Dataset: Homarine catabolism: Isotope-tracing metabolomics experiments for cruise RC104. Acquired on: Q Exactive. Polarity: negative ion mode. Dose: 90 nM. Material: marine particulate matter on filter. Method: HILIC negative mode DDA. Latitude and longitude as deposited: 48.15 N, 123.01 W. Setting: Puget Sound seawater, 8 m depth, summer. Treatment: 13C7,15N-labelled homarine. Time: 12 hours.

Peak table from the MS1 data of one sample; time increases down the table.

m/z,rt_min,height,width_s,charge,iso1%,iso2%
152.0454,1.81,1.4e4,11,-,-,-
161.0822,1.81,1.3e4,13,-,-,-
144.1099,1.83,3.4e4,21,-,-,-
99.0438,1.83,1.5e4,27,-,-,-
61.0043,1.83,1.2e4,12,-,-,-
145.0508,1.85,8.7e4,13,-,-,-
157.0096,1.85,2.6e4,12,-,-,-
203.0376,1.85,1.5e4,17,-,-,-
164.0455,1.85,1.3e4,15,-,-,-
159.0252,1.85,1.3e4,11,-,-,-
175.0616,1.88,1.9e4,17,-,-,-
201.1123,1.88,1.7e4,34,-,-,-
189.0773,1.88,1.5e4,12,-,-,-
243.1708,1.88,1.5e4,14,-,-,-
213.1126,1.88,1.3e4,22,-,-,-
92.0321,1.88,1.2e4,15,-,-,-
160.0141,1.88,1.2e4,7,-,-,-
173.0459,1.88,1.2e4,12,-,-,-
242.1757,1.90,7.4e4,16,1,17,-
61.0168,1.90,6.7e4,29,-,-,-
241.1076,1.90,2.2e4,21,-,-,-
323.1859,1.90,2.1e4,32,-,-,-
209.1176,1.90,1.7e4,35,-,-,-
155.1067,1.90,1.3e4,42,-,-,-
291.1599,1.90,1.3e4,39,-,-,-
419.2072,1.90,1.2e4,21,-,-,-
137.0596,1.92,2.5e4,14,-,-,-
325.2017,1.92,1.9e4,19,-,-,-
139.0753,1.92,1.9e4,15,-,-,-
201.1489,1.92,1.5e4,30,-,-,-
89.0415,1.92,1.3e4,25,-,-,-
61.0169,1.95,8.1e4,6,-,-,-
112.9843,1.95,4.2e4,24,-,-,-
183.0112,1.95,3.6e4,21,-,-,-
212.0251,1.95,2.0e4,72,3,63,-
421.1709,1.95,1.9e4,11,-,-,-
329.1237,1.97,3.1e4,15,-,-,-
212.8763,1.97,1.7e4,40,-,-,-
337.3301,1.97,1.5e4,65,-,-,-
444.1466,1.97,1.4e4,19,-,-,-
